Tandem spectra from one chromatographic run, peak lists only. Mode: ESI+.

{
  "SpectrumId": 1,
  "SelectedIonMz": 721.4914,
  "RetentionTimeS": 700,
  "peak_mz": [721.4822, 719.8207, 719.5114, 719.4636, 718.8067, 718.4804, 717.5280, 563.4800, 494.5617, 487.3336, 465.2557, 459.3144, 456.8453, 447.2819, 446.2992, 445.2868, 441.3202, 420.8840, 416.2526, 406.2601, 404.2456, 403.2451, 397.1893, 379.9062, 375.2430, 318.1429, 317.2453, 293.1531, 283.0700, 243.9393, 242.9331, 235.1268, 226.9499, 185.0867, 184.0699, 179.0630],
  "int": [18, 8, 7, 8, 15, 6, 5, 4, 5, 3, 4, 5, 3, 6, 4, 12, 4, 4, 4, 4, 22, 100, 4, 3, 5, 3, 4, 4, 4, 3, 3, 8, 8, 3, 4, 4]
}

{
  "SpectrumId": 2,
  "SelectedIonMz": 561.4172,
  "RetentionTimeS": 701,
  "peak_mz": [561.4092, 559.5016, 559.4240, 559.3773, 558.5573, 558.4989, 501.4027, 495.2164, 493.3845, 487.2541, 476.2978, 462.2939, 417.3213, 415.3273, 406.2952, 369.2717, 364.2100, 357.8868, 349.2677, 318.2529, 306.2569, 305.2302, 304.9764, 303.1579, 294.1417, 281.1678, 267.1499, 249.1457, 237.2250, 226.9516, 221.1583, 195.0908, 181.0875, 159.9696, 158.9629, 110.0318],
  "int": [100, 12, 32, 22, 12, 16, 9, 7, 8, 7, 7, 7, 7, 6, 6, 9, 6, 6, 7, 8, 7, 7, 7, 10, 6, 6, 6, 6, 8, 12, 8, 8, 7, 7, 14, 7]
}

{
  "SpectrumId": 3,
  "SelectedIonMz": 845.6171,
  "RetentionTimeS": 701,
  "peak_mz": [845.6108, 843.6957, 843.6388, 843.5593, 843.5196, 843.2944, 842.7034, 842.6429, 842.5287, 842.4681, 841.5580, 786.5930, 785.4769, 747.4419, 686.4061, 681.0820, 647.4675, 647.3414, 593.5311, 577.3458, 574.7519, 564.2645, 543.2676, 512.3253, 495.5885, 491.2974, 475.3991, 430.9167, 404.2412, 403.2463, 403.0681, 253.1578, 226.9513, 207.0960, 158.9689, 155.0340],
  "int": [100, 10, 10, 11, 19, 10, 10, 10, 11, 8, 10, 14, 8, 8, 8, 8, 8, 10, 8, 10, 9, 10, 9, 8, 10, 9, 9, 8, 9, 16, 8, 10, 42, 20, 32, 9]
}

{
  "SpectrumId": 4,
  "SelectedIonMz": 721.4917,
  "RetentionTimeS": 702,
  "peak_mz": [721.4954, 719.8152, 719.4702, 718.8078, 622.4135, 619.3830, 583.8782, 581.4617, 487.2961, 454.3096, 445.2896, 437.2171, 431.2354, 430.9019, 425.2509, 404.2468, 403.2459, 395.2928, 392.2414, 379.9208, 377.2622, 373.1989, 348.1941, 335.1527, 323.2360, 323.1898, 314.1090, 312.1086, 277.1444, 255.1061, 243.9426, 242.1629, 235.1391, 226.9513, 183.9351, 158.9663],
  "int": [20, 11, 10, 19, 6, 5, 4, 4, 4, 4, 10, 4, 4, 4, 4, 34, 100, 4, 6, 6, 4, 4, 3, 4, 4, 7, 3, 3, 5, 4, 4, 5, 4, 9, 5, 6]
}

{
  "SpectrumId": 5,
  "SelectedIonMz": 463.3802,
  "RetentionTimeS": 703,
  "peak_mz": [461.2673, 461.2348, 460.9863, 460.6886, 460.3430, 460.1649, 460.0340, 410.1788, 379.9990, 377.6981, 377.3463, 374.0290, 367.1028, 364.1651, 362.1930, 342.8254, 315.7010, 293.0939, 291.7336, 279.1562, 279.1215, 267.9168, 265.0969, 265.0742, 256.8957, 252.0892, 239.0577, 235.0361, 226.8957, 224.2274, 158.9263, 124.0919],
  "int": [24, 37, 21, 19, 18, 38, 16, 24, 19, 19, 17, 18, 16, 18, 19, 17, 23, 31, 18, 18, 20, 19, 18, 17, 18, 16, 19, 17, 100, 21, 83, 17]
}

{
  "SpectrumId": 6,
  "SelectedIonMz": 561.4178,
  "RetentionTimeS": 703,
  "peak_mz": [559.3672, 559.2440, 558.4101, 558.3163, 556.7515, 549.1192, 546.4597, 518.3553, 501.2686, 494.2768, 481.2303, 466.4287, 465.1831, 411.2516, 392.8140, 389.2211, 385.2854, 349.1366, 347.2799, 305.0954, 295.1255, 274.0362, 271.7021, 266.0731, 263.1628, 254.0805, 253.1013, 251.0791, 228.9093, 226.9012, 220.1043, 203.0522, 199.0426, 182.1555, 139.0325, 113.0709],
  "int": [44, 100, 53, 44, 52, 33, 28, 31, 45, 29, 39, 33, 33, 28, 31, 31, 30, 33, 28, 28, 30, 33, 28, 31, 32, 31, 33, 36, 30, 55, 28, 37, 31, 35, 28, 34]
}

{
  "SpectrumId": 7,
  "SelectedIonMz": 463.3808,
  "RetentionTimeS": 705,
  "peak_mz": [461.2875, 461.2465, 461.1643, 378.2253, 227.8903, 226.8953, 158.9250, 90.9478],
  "int": [26, 21, 32, 19, 19, 91, 100, 22]
}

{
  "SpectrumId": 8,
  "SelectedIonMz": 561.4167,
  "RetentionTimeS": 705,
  "peak_mz": [559.4200, 559.3722, 559.2455, 541.3048, 493.2540, 491.8367, 491.3028, 462.2018, 433.2390, 419.1803, 417.1966, 367.1511, 363.1149, 362.1447, 339.2687, 335.2304, 317.1249, 309.1207, 309.0367, 303.0973, 281.1021, 279.1703, 272.1328, 259.1275, 237.1575, 237.0533, 236.0799, 235.0811, 226.8966, 216.8780, 197.0714, 197.0295, 166.0506, 162.9901, 152.0175, 138.1263],
  "int": [71, 42, 100, 26, 38, 20, 21, 20, 19, 19, 20, 20, 21, 19, 26, 24, 19, 21, 22, 20, 19, 20, 24, 26, 21, 18, 22, 23, 57, 25, 20, 30, 21, 21, 19, 19]
}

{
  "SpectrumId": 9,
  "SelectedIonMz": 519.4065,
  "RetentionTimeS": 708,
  "peak_mz": [517.3071, 517.2386, 494.8549, 486.5672, 479.2640, 478.7021, 476.5666, 475.2320, 451.5161, 430.8063, 366.0554, 335.1716, 322.1624, 320.7851, 317.1669, 293.9373, 270.2517, 263.0953, 241.0065, 235.1082, 235.0686, 226.8935, 209.0311, 207.0878, 192.0635, 169.0435, 167.0236, 158.9261],
  "int": [38, 79, 48, 31, 28, 28, 31, 33, 30, 27, 33, 36, 40, 36, 29, 36, 100, 29, 30, 49, 33, 26, 33, 37, 32, 30, 33, 54]
}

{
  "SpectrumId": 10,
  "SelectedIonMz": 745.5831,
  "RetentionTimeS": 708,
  "peak_mz": [743.3537, 742.6078, 742.3447, 741.3495, 709.1949, 681.2617, 677.3093, 647.0917, 640.3361, 635.2699, 567.7468, 525.2747, 508.1083, 469.8092, 423.2054, 415.1557, 403.1440, 397.2007, 388.7545, 362.8360, 349.0477, 319.1156, 307.1360, 279.1233, 249.0935, 236.0857, 231.0855, 226.8970, 213.0205, 200.9566, 200.9058, 194.9675, 185.0869, 169.0280, 123.0876, 107.9913],
  "int": [72, 58, 40, 53, 65, 41, 39, 43, 41, 59, 45, 43, 39, 39, 40, 41, 55, 59, 41, 66, 50, 39, 43, 46, 46, 42, 47, 100, 41, 39, 42, 39, 50, 49, 38, 38]
}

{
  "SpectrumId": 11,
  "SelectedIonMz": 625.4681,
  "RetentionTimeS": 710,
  "peak_mz": [623.4317, 526.3728, 525.3740, 521.5710, 520.5896, 510.5435, 439.3119, 427.2851, 425.3218, 423.3080, 420.8847, 411.2067, 389.2372, 383.2813, 375.2974, 370.2592, 369.2590, 365.2595, 364.2940, 352.8970, 341.2308, 316.3318, 314.3419, 312.2951, 311.2939, 305.0638, 282.3210, 274.2007, 216.9180, 211.0967, 209.1314, 181.0690, 165.0901, 158.9656, 136.0582, 65.9977],
  "int": [8, 8, 11, 7, 7, 6, 6, 6, 10, 6, 8, 7, 8, 7, 7, 33, 100, 6, 6, 6, 14, 7, 6, 6, 8, 6, 7, 6, 7, 6, 6, 6, 6, 8, 6, 6]
}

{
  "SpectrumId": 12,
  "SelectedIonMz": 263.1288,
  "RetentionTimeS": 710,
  "peak_mz": [263.1250, 261.1315, 261.0161, 255.8347, 233.0380, 223.1075, 219.8611, 129.9914],
  "int": [100, 81, 6, 8, 7, 7, 8, 7]
}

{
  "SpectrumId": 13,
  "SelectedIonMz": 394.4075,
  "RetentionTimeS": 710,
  "peak_mz": [394.4041, 392.3737, 389.7818, 350.8063, 331.3053, 303.0335, 232.0122, 226.9470, 226.2160, 212.1965, 198.1904, 160.9834, 158.9656, 142.1257, 130.1637, 109.0986],
  "int": [100, 4, 5, 5, 5, 5, 5, 4, 6, 5, 5, 4, 10, 5, 7, 4]
}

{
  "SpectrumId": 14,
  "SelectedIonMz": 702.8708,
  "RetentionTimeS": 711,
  "peak_mz": [701.3630, 591.3843, 566.8887, 557.3639, 536.3201, 498.8936, 494.5694, 487.3085, 478.3298, 445.2953, 432.9174, 431.9104, 430.9156, 429.2590, 418.2773, 404.2407, 403.2458, 373.2342, 362.9268, 360.8761, 341.2228, 337.2701, 315.1581, 304.1888, 298.1674, 297.1520, 294.9473, 289.2148, 280.1883, 257.1069, 226.9512, 209.1122, 158.9626, 153.0533, 123.0853, 90.9766],
  "int": [10, 22, 18, 9, 10, 26, 14, 13, 11, 10, 14, 11, 83, 15, 10, 23, 44, 9, 36, 12, 13, 10, 12, 14, 15, 10, 15, 10, 10, 13, 100, 11, 43, 12, 11, 10]
}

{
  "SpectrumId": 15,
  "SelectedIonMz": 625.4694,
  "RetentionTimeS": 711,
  "peak_mz": [625.4735, 623.6276, 623.5279, 623.4619, 623.2808, 622.6832, 622.4760, 619.2031, 528.3924, 525.3724, 496.4011, 425.3220, 398.4672, 397.3437, 397.3119, 397.1852, 383.1713, 372.2735, 370.2643, 369.2608, 369.1653, 354.9007, 352.8883, 342.2730, 341.2246, 340.3554, 312.2991, 311.2931, 303.1275, 281.1740, 239.1024, 237.1092, 228.9517, 226.9537, 158.9659, 137.0632],
  "int": [24, 11, 10, 9, 8, 8, 12, 7, 10, 19, 8, 7, 7, 7, 9, 12, 9, 8, 24, 100, 7, 10, 9, 9, 11, 11, 7, 10, 7, 8, 10, 7, 8, 8, 7, 8]
}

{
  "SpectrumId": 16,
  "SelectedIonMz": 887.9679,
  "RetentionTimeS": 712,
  "peak_mz": [885.4879, 884.6084, 872.3787, 844.8176, 752.7872, 702.8740, 672.4269, 624.3098, 619.9016, 604.4293, 551.2740, 498.9079, 496.5665, 495.5688, 494.5666, 490.3710, 447.3335, 447.2295, 437.8788, 430.9115, 429.2794, 421.2635, 420.2306, 403.2397, 401.1096, 389.2246, 362.9337, 324.1967, 297.1245, 283.1211, 264.1371, 253.1363, 226.9496, 219.1036, 199.0392, 183.0942],
  "int": [6, 5, 6, 5, 4, 4, 4, 4, 4, 5, 4, 6, 12, 40, 100, 4, 4, 4, 4, 7, 5, 7, 5, 7, 4, 5, 7, 4, 4, 5, 5, 4, 9, 4, 5, 4]
}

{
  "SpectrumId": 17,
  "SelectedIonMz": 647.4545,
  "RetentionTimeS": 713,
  "peak_mz": [647.4537, 645.4704, 645.4258, 645.3165, 546.4626, 537.3400, 535.3333, 530.4050, 524.8503, 518.3320, 515.4044, 489.3364, 484.3082, 476.2346, 463.2035, 435.3279, 382.8939, 367.2479, 349.7047, 348.2324, 341.2297, 321.1689, 307.1924, 301.1905, 297.2244, 273.1999, 262.1486, 245.1230, 242.9341, 226.9497, 211.0597, 197.0899, 178.0611, 175.0094, 165.0957, 149.0687],
  "int": [100, 14, 7, 6, 6, 6, 10, 6, 9, 8, 6, 6, 8, 6, 6, 7, 6, 6, 7, 6, 6, 6, 7, 6, 6, 6, 7, 6, 7, 16, 7, 6, 6, 7, 6, 8]
}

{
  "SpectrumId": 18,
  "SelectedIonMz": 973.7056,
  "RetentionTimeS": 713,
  "peak_mz": [973.6960, 971.5986, 970.7252, 915.6870, 914.6603, 838.8368, 770.8467, 702.8660, 691.5339, 599.2349, 566.8986, 552.9771, 531.3589, 517.3040, 508.2271, 502.3275, 494.5657, 489.3144, 466.5380, 457.3493, 430.9187, 403.3055, 394.2161, 373.2270, 362.9253, 352.1079, 351.1466, 351.1109, 292.9576, 287.0904, 282.3149, 226.9509, 215.1118, 201.0974, 187.0013, 135.0506],
  "int": [64, 13, 18, 11, 15, 10, 16, 20, 9, 9, 19, 9, 10, 10, 10, 10, 30, 11, 14, 10, 31, 9, 10, 10, 36, 9, 13, 10, 18, 14, 10, 100, 9, 9, 10, 10]
}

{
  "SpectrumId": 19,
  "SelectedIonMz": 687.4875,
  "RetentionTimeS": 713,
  "peak_mz": [687.4821, 685.4368, 685.3726, 683.4762, 607.3892, 591.3848, 590.4172, 588.3914, 587.4000, 571.4761, 547.3987, 545.3840, 542.4455, 517.3809, 487.3088, 471.2811, 458.2351, 433.2922, 417.2567, 405.2627, 404.2494, 404.0613, 403.2469, 389.2362, 345.2355, 330.8897, 325.1901, 319.0999, 276.1434, 243.1327, 235.1293, 226.9533, 223.1408, 181.0936, 179.1010, 167.0656],
  "int": [45, 59, 12, 9, 8, 8, 8, 13, 13, 7, 9, 12, 7, 8, 7, 9, 8, 12, 12, 12, 37, 8, 100, 13, 7, 7, 9, 8, 8, 7, 7, 20, 8, 7, 7, 9]
}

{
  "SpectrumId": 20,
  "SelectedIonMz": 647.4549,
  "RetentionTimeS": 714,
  "peak_mz": [647.4473, 645.4424, 644.4808, 591.3780, 583.5054, 583.3660, 537.3393, 537.3018, 536.3261, 535.3220, 509.8575, 498.9018, 448.7963, 447.9081, 433.2812, 423.2012, 407.2003, 405.2587, 403.2491, 341.2203, 341.1343, 331.2267, 307.1960, 297.1663, 284.2807, 281.1458, 265.1510, 252.8690, 249.0809, 226.9518, 223.0934, 156.9838, 149.1344, 137.0612, 130.1599, 122.0938],
  "int": [100, 6, 6, 5, 5, 5, 5, 5, 6, 14, 5, 8, 6, 5, 5, 7, 5, 5, 6, 6, 5, 5, 5, 5, 6, 5, 6, 5, 6, 5, 4, 5, 5, 5, 5, 6]
}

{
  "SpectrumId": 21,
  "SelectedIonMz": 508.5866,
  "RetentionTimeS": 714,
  "peak_mz": [508.5831, 506.8150, 506.2551, 505.3106, 498.3063, 494.5591, 490.4998, 489.3940, 471.7970, 464.5081, 462.4673, 445.0977, 432.3827, 409.3559, 392.4362, 377.3142, 377.2639, 365.2620, 363.2942, 322.2436, 296.1859, 284.2959, 281.2693, 268.3008, 267.8283, 267.2651, 266.2184, 266.1824, 265.1790, 264.2152, 256.3062, 235.1644, 226.9461, 225.0717, 221.1475, 211.0945],
  "int": [100, 4, 3, 4, 4, 4, 4, 4, 3, 6, 4, 3, 4, 3, 4, 3, 3, 5, 4, 3, 3, 5, 3, 4, 4, 3, 4, 9, 12, 5, 6, 4, 4, 4, 3, 4]
}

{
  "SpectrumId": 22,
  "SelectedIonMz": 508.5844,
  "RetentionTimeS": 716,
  "peak_mz": [508.5817, 506.6122, 506.5724, 506.5364, 506.3863, 506.2785, 503.1475, 471.1710, 449.3530, 439.1459, 409.2955, 407.3206, 405.3028, 377.3142, 374.3200, 364.2877, 363.2476, 337.2671, 318.2971, 315.3248, 295.1886, 291.2039, 284.3290, 277.2151, 270.3143, 265.1745, 258.3024, 256.3012, 253.8847, 251.1584, 237.1188, 236.1636, 227.0108, 226.9529, 158.9751, 123.0436],
  "int": [100, 4, 13, 6, 7, 3, 3, 5, 4, 4, 3, 3, 3, 5, 5, 4, 4, 4, 4, 4, 4, 4, 3, 4, 4, 20, 4, 3, 4, 4, 3, 4, 3, 6, 4, 4]
}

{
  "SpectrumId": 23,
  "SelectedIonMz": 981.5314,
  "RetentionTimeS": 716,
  "peak_mz": [981.5196, 979.4835, 978.5893, 957.6383, 922.9675, 916.6114, 817.9338, 793.5170, 715.4687, 688.4655, 683.3519, 583.2769, 565.3221, 542.8492, 504.8991, 490.2486, 479.3804, 463.3752, 426.2176, 398.1741, 389.2254, 375.2563, 341.1454, 337.1531, 327.2290, 305.1656, 297.1217, 293.1758, 283.2087, 247.0558, 241.1167, 226.9476, 169.0861, 169.0577, 147.0828, 133.1171],
  "int": [100, 9, 16, 10, 8, 8, 10, 8, 8, 9, 8, 13, 10, 9, 8, 8, 8, 8, 9, 8, 8, 8, 9, 8, 11, 8, 8, 8, 8, 9, 12, 9, 9, 11, 9, 8]
}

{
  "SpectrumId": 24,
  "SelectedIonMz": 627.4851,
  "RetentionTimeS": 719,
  "peak_mz": [625.6321, 625.4572, 624.9100, 624.6209, 583.4738, 527.3889, 526.3774, 525.3794, 520.5768, 431.3094, 413.2491, 397.2887, 370.2613, 369.2594, 369.1481, 365.3047, 361.2874, 341.2687, 317.2347, 313.1711, 312.2947, 311.3151, 311.2299, 309.2081, 267.1247, 264.2496, 240.1122, 237.1483, 226.9497, 218.9881, 207.1390, 205.9376, 205.1130, 151.8316, 135.0547, 99.0822],
  "int": [12, 10, 8, 11, 7, 9, 11, 25, 8, 6, 7, 10, 20, 100, 7, 8, 7, 7, 6, 8, 7, 8, 7, 9, 6, 8, 7, 7, 12, 6, 6, 6, 8, 7, 7, 7]
}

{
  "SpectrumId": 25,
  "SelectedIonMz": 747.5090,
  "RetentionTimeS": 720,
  "peak_mz": [747.4990, 745.5600, 744.5360, 712.3770, 711.3789, 710.3771, 709.3775, 695.3489, 693.3540, 689.5161, 666.4655, 636.3770, 576.3560, 575.3513, 533.3466, 495.5609, 494.5653, 442.2899, 404.2476, 403.2411, 396.3584, 378.9022, 362.9178, 320.1155, 272.1629, 269.1059, 263.0726, 252.0932, 251.0895, 234.1537, 233.0828, 226.9492, 217.9257, 217.0921, 205.0854, 158.9595],
  "int": [57, 7, 10, 6, 24, 45, 100, 7, 16, 7, 5, 6, 9, 7, 6, 7, 12, 9, 10, 13, 6, 6, 6, 6, 5, 9, 7, 9, 29, 6, 5, 6, 6, 7, 9, 10]
}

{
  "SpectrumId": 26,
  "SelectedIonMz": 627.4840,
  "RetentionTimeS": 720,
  "peak_mz": [625.6429, 625.4793, 625.4590, 625.3416, 624.6328, 624.5078, 525.3680, 524.4140, 515.3470, 479.3423, 428.2881, 422.8765, 372.2141, 371.2662, 370.7372, 370.2630, 369.2613, 367.2484, 362.2746, 340.3567, 329.2388, 329.1738, 314.3409, 311.2912, 291.2617, 283.1149, 266.2912, 255.0800, 237.1389, 226.9538, 216.9217, 213.1028, 207.1385, 167.0723, 129.0872, 113.0564],
  "int": [10, 9, 8, 6, 14, 9, 19, 8, 6, 6, 6, 12, 6, 8, 6, 31, 100, 6, 6, 13, 7, 6, 7, 10, 6, 7, 7, 7, 14, 11, 6, 6, 7, 7, 6, 6]
}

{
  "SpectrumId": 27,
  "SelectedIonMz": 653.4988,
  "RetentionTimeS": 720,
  "peak_mz": [653.5001, 651.7141, 651.4747, 650.5714, 650.4721, 649.4556, 620.9153, 620.8454, 555.4128, 554.4217, 515.8780, 465.3105, 447.9008, 421.3083, 396.4099, 380.3021, 371.2739, 370.2599, 369.2595, 369.1447, 353.2960, 306.2145, 304.1943, 253.1534, 253.0971, 252.9894, 243.9419, 242.9216, 237.1029, 226.9469, 209.1140, 205.1053, 180.0360, 158.9626, 149.0580, 127.0398],
  "int": [13, 11, 15, 9, 15, 10, 9, 9, 10, 8, 11, 8, 15, 13, 9, 9, 11, 22, 100, 8, 8, 10, 8, 9, 9, 9, 13, 9, 13, 28, 12, 9, 10, 23, 10, 8]
}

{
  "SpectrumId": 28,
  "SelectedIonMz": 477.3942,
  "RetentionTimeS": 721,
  "peak_mz": [477.3889, 475.7888, 475.5088, 475.4589, 475.4155, 475.3765, 475.3231, 474.3284, 386.0878, 347.2578, 319.0765, 306.9672, 270.9789, 256.2638, 243.9388, 237.1356, 229.2789, 226.9544, 216.9338, 215.2514, 209.1543, 184.8887, 177.1343, 164.9234, 158.9740],
  "int": [100, 18, 11, 29, 42, 24, 39, 19, 15, 16, 20, 16, 24, 15, 18, 19, 16, 30, 17, 18, 15, 17, 18, 20, 16]
}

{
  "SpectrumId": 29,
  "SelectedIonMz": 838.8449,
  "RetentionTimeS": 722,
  "peak_mz": [836.6868, 835.5729, 770.8470, 703.8583, 702.8625, 675.3888, 634.8732, 628.3536, 594.4438, 566.9634, 566.8925, 566.7407, 522.6079, 510.3232, 499.8875, 498.9015, 431.9261, 430.9172, 427.1636, 417.2649, 375.2473, 362.9290, 294.9369, 271.1306, 269.1024, 265.1433, 261.1981, 235.1392, 226.9514, 213.1200, 209.0744, 195.1022, 169.0364, 158.9604, 146.1183, 135.9886],
  "int": [8, 16, 14, 13, 25, 9, 12, 8, 7, 9, 26, 7, 9, 8, 10, 10, 7, 30, 8, 9, 18, 19, 11, 7, 7, 7, 9, 8, 100, 7, 9, 9, 7, 30, 7, 8]
}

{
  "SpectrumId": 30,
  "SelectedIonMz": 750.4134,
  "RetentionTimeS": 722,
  "peak_mz": [748.8521, 748.5042, 747.8494, 747.5044, 746.8564, 713.3855, 712.3840, 711.3771, 710.3795, 709.3784, 695.3449, 694.3655, 693.3453, 687.4606, 635.3608, 609.3905, 565.3911, 535.3438, 495.5779, 494.5643, 434.2581, 420.2055, 375.2541, 283.1273, 269.1035, 253.1106, 251.0924, 234.0855, 233.0788, 226.9481, 226.1053, 205.0885],
  "int": [3, 8, 6, 14, 4, 4, 19, 42, 62, 100, 4, 6, 10, 4, 4, 3, 4, 3, 3, 4, 3, 4, 3, 3, 4, 4, 8, 4, 4, 3, 3, 5]
}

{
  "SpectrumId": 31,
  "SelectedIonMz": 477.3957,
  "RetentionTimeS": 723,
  "peak_mz": [475.3763, 475.3280, 448.4069, 425.4645, 414.3388, 410.9749, 383.8943, 308.9382, 296.1403, 281.1682, 270.9897, 270.3151, 256.2966, 251.2395, 244.9354, 228.2321, 226.9511, 173.1287, 167.0655, 101.1195],
  "int": [100, 48, 29, 24, 22, 26, 23, 37, 22, 22, 26, 29, 51, 29, 24, 44, 27, 29, 23, 31]
}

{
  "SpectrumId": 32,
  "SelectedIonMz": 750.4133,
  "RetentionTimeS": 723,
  "peak_mz": [750.4036, 748.5103, 747.5015, 713.3823, 712.3846, 711.3809, 710.3840, 709.3811, 693.3470, 269.0998, 226.9505, 158.9630],
  "int": [4, 15, 30, 8, 16, 64, 44, 100, 3, 4, 7, 3]
}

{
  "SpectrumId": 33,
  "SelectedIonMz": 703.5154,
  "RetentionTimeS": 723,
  "peak_mz": [703.5093, 701.5381, 701.4648, 701.4490, 647.4517, 634.8725, 592.3839, 591.4598, 591.3862, 566.8840, 516.1501, 498.9017, 494.5632, 485.2897, 479.2755, 466.5448, 460.2140, 431.9150, 430.9155, 427.2245, 412.3206, 404.2510, 403.2475, 391.3483, 389.2313, 362.9273, 357.1806, 295.1520, 294.9353, 226.9515, 205.1252, 181.0801, 178.0902, 158.9645, 123.0368, 109.0261],
  "int": [90, 16, 12, 15, 8, 8, 8, 10, 29, 10, 7, 24, 10, 7, 10, 7, 7, 9, 73, 7, 8, 15, 17, 8, 22, 29, 8, 11, 10, 100, 7, 7, 7, 30, 7, 7]
}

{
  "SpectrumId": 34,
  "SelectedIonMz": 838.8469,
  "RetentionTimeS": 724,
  "peak_mz": [772.8298, 770.8473, 702.8659, 693.4296, 639.4294, 634.8716, 616.4630, 566.8947, 558.4429, 536.9338, 525.2834, 511.2457, 498.9049, 472.2512, 430.9162, 423.2679, 403.2436, 401.2815, 369.1545, 362.9273, 354.0317, 330.1479, 297.1763, 294.9416, 268.9562, 265.1411, 226.9512, 219.1451, 217.0582, 185.9006, 181.1203, 170.8843, 158.9642, 129.9918, 113.0972, 54.9533],
  "int": [15, 12, 35, 9, 9, 24, 10, 23, 12, 10, 10, 10, 16, 10, 35, 10, 10, 10, 9, 26, 10, 10, 9, 15, 9, 9, 100, 10, 11, 11, 10, 10, 28, 9, 10, 9]
}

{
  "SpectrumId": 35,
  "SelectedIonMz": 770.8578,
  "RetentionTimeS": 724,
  "peak_mz": [767.4981, 705.4731, 654.4747, 639.5251, 634.8701, 567.8900, 566.8856, 538.4384, 535.3807, 498.9035, 498.7458, 495.2816, 456.3792, 451.3462, 451.3039, 440.3190, 432.9163, 430.9142, 403.2420, 397.2924, 362.9628, 362.9244, 353.2157, 309.1664, 291.1479, 245.2476, 243.1171, 231.1254, 226.9518, 213.1060, 209.0807, 191.0951, 160.0760, 158.9633, 147.1164, 139.0723],
  "int": [14, 13, 9, 10, 12, 10, 36, 10, 9, 28, 9, 11, 12, 10, 9, 10, 9, 28, 20, 9, 9, 30, 10, 9, 9, 10, 10, 10, 100, 11, 9, 9, 9, 40, 15, 11]
}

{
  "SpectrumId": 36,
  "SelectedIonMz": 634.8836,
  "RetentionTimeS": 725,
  "peak_mz": [633.3487, 599.4146, 593.4602, 566.8878, 538.3889, 526.3099, 517.3668, 498.8973, 449.3185, 449.2215, 439.2335, 432.9119, 430.9139, 407.0872, 406.3968, 398.3027, 397.2977, 395.2754, 392.2817, 369.2536, 363.2432, 362.9294, 347.3338, 341.2330, 335.2519, 309.8454, 294.9369, 253.1174, 241.0947, 226.9515, 224.8982, 211.0913, 209.1081, 159.9655, 158.9644, 153.0484],
  "int": [9, 12, 8, 11, 8, 8, 8, 11, 9, 9, 8, 9, 100, 8, 9, 15, 13, 15, 8, 13, 8, 73, 9, 12, 8, 8, 20, 11, 8, 93, 8, 9, 9, 9, 32, 8]
}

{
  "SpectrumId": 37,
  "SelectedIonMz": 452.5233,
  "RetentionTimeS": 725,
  "peak_mz": [452.5202, 450.8977, 450.2007, 449.7390, 449.3818, 449.2763, 386.9193, 385.1760, 383.2752, 326.3474, 320.8583, 258.2700, 258.2348, 251.0066, 240.2641, 228.2686, 226.2733, 219.8586, 179.9889, 167.0655],
  "int": [100, 8, 6, 6, 10, 6, 8, 6, 7, 7, 7, 7, 7, 7, 7, 8, 10, 6, 7, 8]
}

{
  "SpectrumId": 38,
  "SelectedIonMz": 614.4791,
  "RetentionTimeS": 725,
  "peak_mz": [614.4749, 612.4625, 611.6507, 583.4901, 537.4086, 511.3588, 510.3916, 496.3126, 476.3775, 467.3244, 439.2460, 423.3185, 399.2914, 399.2544, 398.2895, 397.2938, 369.3111, 365.2260, 355.2871, 353.2005, 312.1866, 269.1845, 239.0932, 226.9477, 224.1357, 223.1279, 213.1077, 211.1029, 209.1131, 208.1118, 203.0664, 185.1170, 169.0859, 155.0246, 154.0424, 121.0272],
  "int": [100, 14, 12, 11, 9, 10, 9, 9, 9, 9, 9, 9, 11, 8, 16, 62, 9, 8, 10, 10, 12, 8, 9, 13, 15, 18, 14, 9, 14, 11, 9, 9, 13, 9, 8, 10]
}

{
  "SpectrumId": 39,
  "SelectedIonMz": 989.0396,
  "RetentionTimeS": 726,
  "peak_mz": [989.0392, 987.3359, 985.8469, 985.7753, 985.6760, 974.1707, 954.2887, 889.3141, 879.4623, 854.8795, 793.4089, 788.5446, 669.3389, 641.1434, 592.2582, 576.9553, 571.3542, 522.5935, 516.9005, 498.9008, 466.5308, 410.2213, 403.2482, 401.2253, 362.9362, 361.1975, 355.2382, 351.1748, 351.0492, 341.1557, 317.2108, 256.9601, 226.9485, 190.1085, 158.9660, 123.0455],
  "int": [100, 19, 13, 15, 16, 13, 12, 12, 14, 12, 14, 12, 15, 15, 13, 13, 14, 12, 15, 17, 12, 15, 22, 12, 12, 14, 14, 13, 12, 15, 14, 13, 32, 16, 26, 12]
}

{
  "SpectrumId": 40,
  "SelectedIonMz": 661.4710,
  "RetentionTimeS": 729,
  "peak_mz": [659.4631, 602.4393, 563.4326, 550.3448, 549.3406, 524.8209, 461.2725, 457.2678, 457.1316, 445.2269, 437.2153, 435.3460, 417.3102, 404.2431, 403.2416, 401.0817, 373.2303, 362.9269, 353.2079, 342.2299, 333.1632, 317.2036, 311.2131, 305.1963, 251.7543, 241.1131, 235.1609, 226.9528, 226.0816, 225.0756, 222.1219, 221.1974, 221.1145, 191.0839, 132.9676, 121.0600],
  "int": [64, 42, 35, 51, 63, 36, 53, 35, 38, 35, 40, 36, 44, 56, 100, 47, 41, 50, 35, 35, 37, 37, 39, 35, 35, 69, 38, 54, 44, 35, 41, 35, 35, 37, 39, 35]
}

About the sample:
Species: Cyanobacteria
Mass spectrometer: maXis
Preparation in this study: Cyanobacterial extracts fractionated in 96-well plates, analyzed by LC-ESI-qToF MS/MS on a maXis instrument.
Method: LC-ESI-qToF MS/MS, maXis
Dataset: Cyanobacteria
Accession: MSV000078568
